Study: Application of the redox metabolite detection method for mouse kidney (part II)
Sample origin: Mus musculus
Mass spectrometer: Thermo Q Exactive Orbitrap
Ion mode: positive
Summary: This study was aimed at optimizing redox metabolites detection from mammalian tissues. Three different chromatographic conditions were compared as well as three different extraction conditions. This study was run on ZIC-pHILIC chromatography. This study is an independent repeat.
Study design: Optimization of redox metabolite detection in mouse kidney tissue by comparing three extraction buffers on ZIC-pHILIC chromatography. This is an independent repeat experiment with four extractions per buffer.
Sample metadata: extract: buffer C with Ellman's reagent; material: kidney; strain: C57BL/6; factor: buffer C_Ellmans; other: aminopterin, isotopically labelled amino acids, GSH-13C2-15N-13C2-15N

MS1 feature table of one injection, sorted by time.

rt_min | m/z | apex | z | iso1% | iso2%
6.44 | 184.108 | 8.2e4 | - | - | -
6.44 | 197.154 | 7.4e4 | - | - | -
6.44 | 399.347 | 7.4e4 | - | - | -
6.46 | 406.209 | 3.1e5 | 1 | 19 | -
6.46 | 203.139 | 2.1e5 | - | - | -
6.46 | 810.600 | 8.9e4 | - | - | -
6.46 | 315.166 | 7.8e4 | - | - | -
6.46 | 380.241 | 7.6e4 | - | - | -
6.46 | 174.113 | 7.4e4 | - | - | -
6.46 | 512.159 | 7.4e4 | - | - | -
6.46 | 232.118 | 7.2e4 | - | - | -
6.46 | 794.598 | 6.3e4 | - | - | -
6.49 | 146.980 | 6.3e5 | - | - | -
6.49 | 218.113 | 2.9e5 | - | - | -
6.49 | 205.082 | 2.4e5 | - | - | -
6.49 | 146.081 | 2.1e5 | - | - | -
6.49 | 147.076 | 2.0e5 | - | - | -
6.49 | 445.180 | 1.5e5 | - | - | -
6.49 | 114.055 | 8.6e4 | - | - | -
6.49 | 212.104 | 6.8e4 | - | - | -
6.49 | 736.576 | 6.3e4 | - | - | -
6.51 | 119.016 | 7.3e5 | - | - | -
6.51 | 423.197 | 4.8e5 | 1 | 21 | -
6.51 | 348.070 | 2.2e5 | - | - | -
6.51 | 136.043 | 2.0e5 | - | - | -
6.51 | 201.087 | 2.0e5 | - | - | -
6.51 | 168.066 | 2.0e5 | - | - | -
6.51 | 158.045 | 1.8e5 | - | - | -
6.51 | 151.112 | 1.0e5 | - | - | -
6.51 | 371.129 | 9.6e4 | - | - | -
6.51 | 572.489 | 9.1e4 | - | - | -
6.51 | 286.103 | 6.7e4 | - | - | -
6.51 | 246.974 | 6.3e4 | - | - | -
6.54 | 824.189 | 3.6e5 | 1 | 53 | -
6.54 | 508.276 | 3.2e5 | 1 | 30 | -
6.54 | 231.000 | 3.1e5 | - | - | -
6.54 | 275.160 | 2.7e5 | - | - | -
6.54 | 265.014 | 2.5e5 | - | - | -
6.54 | 433.109 | 1.8e5 | - | - | -
6.54 | 417.029 | 1.5e5 | - | - | -
6.54 | 319.136 | 1.5e5 | - | - | -
6.54 | 257.113 | 1.2e5 | - | - | -
6.54 | 253.082 | 1.0e5 | - | - | -
6.54 | 245.096 | 1.0e5 | - | - | -
6.54 | 606.111 | 9.0e4 | - | - | -
6.54 | 371.316 | 8.0e4 | - | - | -
6.56 | 119.086 | 4.9e5 | - | - | -
6.56 | 240.096 | 2.3e5 | - | - | -
6.56 | 802.207 | 2.3e5 | 1 | 45 | -
6.56 | 199.064 | 2.0e5 | - | - | -
6.56 | 395.048 | 1.6e5 | - | - | -
6.56 | 138.061 | 1.5e5 | - | - | -
6.56 | 838.164 | 1.2e5 | - | - | -
6.56 | 343.161 | 1.2e5 | - | - | -
6.56 | 239.102 | 1.1e5 | - | - | -
6.56 | 373.066 | 1.0e5 | - | - | -
6.56 | 306.095 | 9.3e4 | - | - | -
6.56 | 128.071 | 8.4e4 | - | - | -
6.56 | 138.062 | 6.4e4 | - | - | -
6.56 | 285.200 | 6.2e4 | - | - | -
6.59 | 291.010 | 6.3e4 | - | - | -
6.61 | 286.996 | 2.8e5 | - | - | -
6.61 | 275.124 | 2.2e5 | - | - | -
6.61 | 198.087 | 2.1e5 | - | - | -
6.61 | 430.109 | 1.4e5 | - | - | -
6.61 | 312.992 | 1.3e5 | - | - | -
6.61 | 310.072 | 1.2e5 | - | - | -
6.61 | 342.213 | 1.1e5 | - | - | -
6.61 | 325.160 | 1.0e5 | - | - | -
6.61 | 465.169 | 9.8e4 | - | - | -
6.61 | 466.204 | 9.5e4 | - | - | -
6.61 | 786.601 | 9.1e4 | - | - | -
6.61 | 445.010 | 8.9e4 | - | - | -
6.61 | 266.075 | 8.8e4 | - | - | -
6.61 | 423.028 | 8.3e4 | - | - | -
6.61 | 488.185 | 7.7e4 | - | - | -
6.61 | 273.253 | 7.0e4 | - | - | -
6.64 | 244.093 | 7.7e5 | - | - | -
6.64 | 141.066 | 7.6e5 | - | - | -
6.64 | 249.101 | 5.4e5 | - | - | -
6.64 | 112.051 | 3.6e5 | - | - | -
6.64 | 414.006 | 3.3e5 | - | - | -
6.64 | 260.053 | 3.3e5 | - | - | -
6.64 | 322.187 | 2.8e5 | - | - | -
6.64 | 194.048 | 2.4e5 | - | - | -
6.64 | 307.059 | 2.4e5 | - | - | -
6.64 | 224.992 | 2.0e5 | - | - | -
6.64 | 290.100 | 1.4e5 | - | - | -
6.64 | 126.055 | 1.4e5 | - | - | -
6.64 | 390.073 | 1.3e5 | - | - | -
6.64 | 120.081 | 1.3e5 | - | - | -
6.64 | 226.180 | 1.1e5 | - | - | -
6.64 | 111.055 | 8.7e4 | - | - | -
6.64 | 214.071 | 8.7e4 | - | - | -
6.64 | 228.134 | 8.2e4 | - | - | -
6.64 | 178.035 | 7.8e4 | - | - | -
6.64 | 340.187 | 7.6e4 | - | - | -
6.64 | 326.070 | 7.5e4 | - | - | -
6.64 | 121.966 | 7.4e4 | - | - | -
6.64 | 329.041 | 7.4e4 | - | - | -
6.64 | 188.055 | 6.9e4 | - | - | -
6.64 | 105.954 | 6.1e4 | - | - | -
6.66 | 289.176 | 1.6e5 | - | - | -
6.66 | 162.112 | 1.1e5 | - | - | -
6.66 | 195.061 | 1.1e5 | - | - | -
6.66 | 289.212 | 7.0e4 | - | - | -
6.69 | 269.113 | 1.8e5 | - | - | -
6.69 | 447.116 | 8.3e4 | - | - | -
6.69 | 365.065 | 7.2e4 | - | - | -
6.69 | 230.113 | 6.5e4 | - | - | -
6.69 | 244.191 | 5.9e4 | - | - | -
6.71 | 229.155 | 4.7e5 | 1 | 13 | -
6.71 | 224.113 | 3.5e5 | - | - | -
6.71 | 318.166 | 2.8e5 | - | - | -
6.71 | 246.095 | 1.0e5 | - | - | -
6.71 | 245.161 | 8.5e4 | - | - | -
6.71 | 213.085 | 7.2e4 | - | - | -
6.71 | 317.111 | 7.1e4 | - | - | -
6.71 | 180.159 | 6.4e4 | - | - | -
6.74 | 174.998 | 2.4e5 | - | - | -
6.74 | 389.032 | 9.9e4 | - | - | -
6.74 | 451.007 | 9.8e4 | - | - | -
6.74 | 313.176 | 7.1e4 | - | - | -
6.74 | 115.964 | 6.8e4 | - | - | -
6.74 | 429.981 | 6.7e4 | - | - | -
6.76 | 407.999 | 2.3e5 | - | - | -
6.76 | 182.048 | 2.2e5 | - | - | -
6.76 | 220.118 | 1.7e5 | - | - | -
6.76 | 256.129 | 1.5e5 | - | - | -
6.76 | 419.069 | 1.1e5 | - | - | -
6.76 | 292.175 | 8.8e4 | - | - | -
6.76 | 299.100 | 7.7e4 | - | - | -
6.79 | 241.999 | 6.7e5 | 1 | 6 | -
6.79 | 175.023 | 6.7e5 | - | - | -
6.79 | 234.077 | 4.0e5 | - | - | -
6.79 | 267.059 | 3.6e5 | - | - | -
6.79 | 217.118 | 3.4e5 | - | - | -
6.79 | 187.108 | 3.1e5 | - | - | -
6.79 | 224.103 | 2.7e5 | - | - | -
6.79 | 198.099 | 2.4e5 | - | - | -
6.79 | 404.153 | 2.2e5 | - | - | -
6.79 | 283.127 | 2.1e5 | - | - | -
6.79 | 245.077 | 1.8e5 | - | - | -
6.79 | 308.124 | 1.6e5 | - | - | -
6.79 | 190.013 | 1.5e5 | - | - | -
6.79 | 367.144 | 1.2e5 | - | - | -
6.79 | 190.996 | 1.1e5 | - | - | -
6.79 | 231.134 | 9.7e4 | - | - | -
6.79 | 294.181 | 9.3e4 | - | - | -
6.79 | 319.223 | 8.7e4 | - | - | -
6.79 | 352.124 | 8.5e4 | - | - | -
6.79 | 382.171 | 7.9e4 | - | - | -
6.79 | 75.026 | 7.9e4 | - | - | -
6.79 | 187.071 | 7.3e4 | - | - | -
6.79 | 160.133 | 7.2e4 | - | - | -
6.79 | 279.065 | 6.6e4 | - | - | -
6.79 | 347.046 | 6.5e4 | - | - | -
6.79 | 101.060 | 6.2e4 | - | - | -
6.79 | 154.050 | 6.2e4 | - | - | -
6.81 | 325.064 | 3.0e5 | - | - | -
6.84 | 197.005 | 2.1e5 | - | - | -
6.84 | 251.070 | 1.1e5 | - | - | -
6.86 | 282.120 | 5.8e5 | - | - | -
6.86 | 204.134 | 5.5e5 | 1 | 12 | -
6.86 | 631.124 | 4.6e5 | 1 | 24 | -
6.86 | 282.083 | 2.5e5 | - | - | -
6.86 | 217.082 | 2.4e5 | - | - | -
6.86 | 185.165 | 2.0e5 | - | - | -
6.86 | 360.202 | 7.9e4 | - | - | -
6.89 | 188.128 | 4.7e5 | - | - | -
6.89 | 792.162 | 2.0e5 | - | - | -
6.89 | 250.051 | 1.4e5 | - | - | -
6.89 | 187.058 | 1.0e5 | - | - | -
6.89 | 387.103 | 1.0e5 | - | - | -
6.89 | 200.122 | 9.4e4 | - | - | -
6.89 | 358.186 | 7.9e4 | - | - | -
6.89 | 166.107 | 6.9e4 | - | - | -
6.89 | 243.997 | 6.0e4 | - | - | -
6.89 | 227.139 | 5.9e4 | - | - | -
6.91 | 273.048 | 6.6e5 | 1 | 10 | -
6.91 | 170.083 | 2.5e5 | - | - | -
6.91 | 351.008 | 1.9e5 | - | - | -
6.91 | 258.078 | 1.4e5 | - | - | -
6.91 | 357.213 | 1.2e5 | - | - | -
6.91 | 412.984 | 7.4e4 | - | - | -
6.91 | 244.118 | 6.1e4 | - | - | -
6.94 | 180.113 | 1.6e5 | - | - | -
6.96 | 127.050 | 6.3e5 | - | - | -
6.96 | 198.974 | 4.4e5 | - | - | -
6.96 | 158.045 | 2.9e5 | - | - | -
6.96 | 304.102 | 2.5e5 | - | - | -
6.96 | 197.053 | 1.5e5 | - | - | -
6.96 | 244.111 | 1.4e5 | - | - | -
6.96 | 209.154 | 1.1e5 | - | - | -
6.96 | 344.229 | 6.6e4 | - | - | -
6.96 | 358.980 | 6.2e4 | - | - | -
6.98 | 176.992 | 8.1e5 | - | - | -
6.98 | 280.150 | 7.5e5 | 1 | 14 | -
6.98 | 172.037 | 5.8e5 | - | - | -
6.98 | 170.085 | 5.6e5 | - | - | -
